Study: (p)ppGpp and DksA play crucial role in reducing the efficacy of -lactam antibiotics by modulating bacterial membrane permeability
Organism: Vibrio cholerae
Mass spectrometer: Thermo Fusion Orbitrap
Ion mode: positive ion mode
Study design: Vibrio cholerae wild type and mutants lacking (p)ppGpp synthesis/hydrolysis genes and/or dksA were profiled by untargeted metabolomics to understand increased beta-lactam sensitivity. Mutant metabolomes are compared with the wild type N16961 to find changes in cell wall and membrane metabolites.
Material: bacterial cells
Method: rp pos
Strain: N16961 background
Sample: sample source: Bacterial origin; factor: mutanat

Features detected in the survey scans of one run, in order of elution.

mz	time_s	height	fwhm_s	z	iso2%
128.1071	748	5.0e3	44	-	-
449.3604	748	5.0e3	25	-	-
203.1431	748	4.3e3	39	-	-
201.1122	748	4.3e3	25	-	-
428.3817	748	4.0e3	27	-	-
173.0808	748	3.9e3	23	-	-
172.1413	748	3.5e3	20	-	-
478.1463	749	9.3e3	75	-	-
243.2319	749	4.5e3	16	-	-
194.1468	749	4.0e3	19	-	-
145.1224	749	3.9e3	9	-	-
241.1799	751	5.8e3	57	-	-
185.0809	751	4.5e3	16	-	-
253.1800	751	4.4e3	14	-	-
371.1742	751	4.2e3	11	-	-
307.1859	751	4.0e3	14	-	-
112.0758	751	3.9e3	23	-	-
129.0534	751	3.7e3	25	-	-
217.0319	753	1.2e4	44	-	-
168.0080	753	7.5e3	59	-	-
241.2047	753	7.3e3	11	-	-
158.0812	753	3.9e3	18	-	-
251.2370	753	3.5e3	18	-	-
141.0659	753	3.4e3	12	-	-
149.9974	755	1.6e4	55	-	-
305.1904	755	7.7e3	55	-	-
171.1016	755	6.0e3	32	-	-
205.1224	755	4.7e3	68	-	-
239.2370	755	3.8e3	16	-	-
159.1380	755	3.7e3	11	-	-
252.1887	755	3.4e3	14	-	-
126.0423	756	7.1e3	30	-	-
164.9771	756	6.8e3	50	-	-
280.0967	756	4.8e3	30	-	-
154.9647	756	4.0e3	14	-	-
236.2091	756	3.8e3	19	-	-
285.2790	756	2.9e3	11	-	-
150.0059	758	1.4e4	66	-	-
196.0029	758	8.9e3	48	-	-
262.9831	758	6.2e3	76	-	-
137.0597	758	4.9e3	35	-	-
199.9845	758	4.1e3	21	-	-
241.2047	760	5.6e3	12	-	-
231.0112	760	5.6e3	28	-	-
279.2724	760	4.2e3	11	-	-
173.9615	760	3.9e3	27	-	-
391.2273	760	3.4e3	7	-	-
135.0233	762	2.5e4	64	-	-
274.9387	762	4.8e3	28	-	-
393.2976	762	4.1e3	12	-	-
195.1016	762	4.1e3	21	-	-
189.1638	762	3.7e3	16	-	-
167.0686	764	4.3e3	11	-	-
131.9505	764	4.3e3	18	-	-
306.2429	765	4.6e3	50	-	-
247.1122	765	4.6e3	30	-	-
151.9746	765	4.5e3	75	-	-
220.1778	765	4.4e3	28	-	-
139.1393	765	4.4e3	61	-	-
217.1435	765	3.9e3	12	-	-
168.0165	765	3.8e3	23	-	-
139.0503	765	3.4e3	18	-	-
133.9662	765	3.2e3	16	-	-
141.0910	767	1.1e4	44	-	-
165.0910	767	1.1e4	44	-	-
164.9800	767	7.0e3	89	-	-
185.0057	769	1.0e4	52	-	-
334.1887	769	8.2e3	78	-	-
356.0694	769	5.4e3	25	-	-
239.0763	769	5.0e3	50	-	-
117.1023	769	4.5e3	37	-	-
195.1227	769	4.4e3	39	-	-
191.1795	769	4.1e3	27	-	-
115.0867	769	3.9e3	20	-	-
253.1801	769	3.8e3	7	-	-
115.0385	771	4.7e3	9	-	-
392.2879	771	4.1e3	25	-	-
242.2196	771	4.0e3	14	-	-
159.1129	771	4.0e3	9	-	-
239.0891	771	3.4e3	18	-	-
226.1591	772	6.1e3	105	-	-
203.1278	772	3.8e3	12	-	-
129.0543	774	5.3e3	19	-	-
430.0887	774	5.2e3	18	-	-
316.1333	774	4.8e3	76	-	-
297.2789	774	4.3e3	76	-	-
216.9956	774	3.3e3	12	-	-
236.2090	776	5.4e3	39	-	-
237.1852	776	5.3e3	39	-	-
164.1363	776	4.2e3	34	-	-
298.0862	776	2.8e3	11	-	-
148.9758	778	2.6e4	35	-	-
175.1105	778	3.9e3	28	-	-
239.2370	778	3.8e3	9	-	-
175.9852	778	3.3e3	12	-	-
231.1592	778	3.0e3	16	-	-
167.0687	778	3.0e3	18	-	-
141.0910	779	1.2e4	32	-	-
284.9286	779	6.2e3	85	-	-
203.1431	779	4.6e3	23	-	-
250.2013	779	4.4e3	45	-	-
104.0707	779	4.0e3	68	-	-
95.0605	779	3.8e3	27	-	-
175.0359	779	3.7e3	11	-	-
117.0548	781	4.1e3	16	-	-
377.2630	781	3.8e3	18	-	-
115.0388	783	4.8e3	11	-	-
251.2370	783	4.5e3	14	-	-
122.0894	783	4.0e3	16	-	-
387.0964	783	3.6e3	25	-	-
428.3818	783	3.6e3	27	-	-
617.1968	783	3.2e3	11	-	-
279.2724	785	4.2e3	14	-	-
218.1832	785	3.2e3	9	-	-
175.1329	787	6.1e3	80	-	-
597.6783	787	5.6e3	12	-	-
129.0541	787	5.0e3	29	-	-
393.2977	787	3.8e3	20	-	-
203.0591	788	4.7e3	57	-	-
128.1071	788	4.1e3	50	-	-
235.1905	788	4.0e3	41	-	-
238.0826	788	3.5e3	29	-	-
158.1257	790	4.8e3	11	-	-
191.1794	790	4.1e3	23	-	-
521.1359	790	4.1e3	18	-	-
146.9741	790	3.2e3	14	-	-
131.9505	792	4.7e3	16	-	-
104.0344	792	4.2e3	37	-	-
173.9848	792	4.1e3	34	-	-
267.2320	792	4.0e3	30	-	-
172.1413	792	3.8e3	23	-	-
290.2772	792	3.1e3	16	-	-
242.2196	794	4.8e3	16	-	-
153.0539	794	3.1e3	16	-	-
148.9758	795	2.6e4	29	-	-
449.1214	795	4.9e3	37	-	-
280.0968	795	4.3e3	25	-	-
103.0060	795	3.2e3	9	-	-
160.0969	797	4.1e3	45	-	-
173.9615	799	4.1e3	20	-	-
181.0845	799	3.7e3	41	-	-
223.0965	799	3.7e3	22	-	-
279.2724	801	4.9e3	20	-	-
165.1638	801	4.4e3	50	-	-
207.1592	801	3.1e3	11	-	-
138.0548	803	4.1e3	23	-	-
83.0493	803	4.1e3	18	-	-
392.2879	803	3.1e3	9	-	-
270.2509	805	5.1e3	71	-	-
267.1956	805	5.1e3	32	-	-
142.0350	805	3.3e3	16	-	-
141.0910	806	1.1e4	11	-	-
373.0806	806	5.2e3	34	-	-
216.1287	806	3.2e3	14	-	-
239.1489	808	4.0e3	19	-	-
307.1123	808	3.7e3	30	-	-
206.1985	808	3.5e3	20	-	-
126.0996	808	3.5e3	27	-	-
197.1161	810	4.3e3	27	-	-
159.1129	810	3.5e3	21	-	-
165.0910	812	2.4e4	55	-	-
181.0020	812	3.3e3	20	-	-
171.1016	813	6.4e3	23	-	-
265.1800	813	4.8e3	16	-	-
103.0391	813	4.3e3	21	-	-
292.2201	813	3.9e3	23	-	-
223.1601	813	3.8e3	29	-	-
141.0545	813	3.7e3	25	-	-
305.2518	813	3.3e3	16	-	-
158.1257	813	3.2e3	12	-	-
305.1904	813	3.0e3	16	-	-
175.9853	813	2.9e3	14	-	-
253.1801	815	3.4e3	21	-	-
160.0969	817	4.3e3	16	-	-
166.0944	817	3.9e3	46	-	-
225.0430	817	3.6e3	27	-	-
173.0801	819	4.6e3	34	-	-
221.0844	819	4.3e3	37	-	-
167.1067	820	1.3e4	89	-	-
183.1016	820	1.0e4	114	-	-
278.2326	820	4.4e3	45	-	-
239.0762	820	4.3e3	12	-	-
117.1023	820	3.3e3	16	-	-
131.0340	820	3.1e3	18	-	-
162.9914	824	2.5e4	21	-	-
195.1007	826	3.2e3	11	-	-
145.0860	828	3.7e3	61	-	-
435.2955	829	3.3e3	18	-	-
148.9758	831	2.9e4	25	-	-
165.0910	835	2.9e4	14	-	-
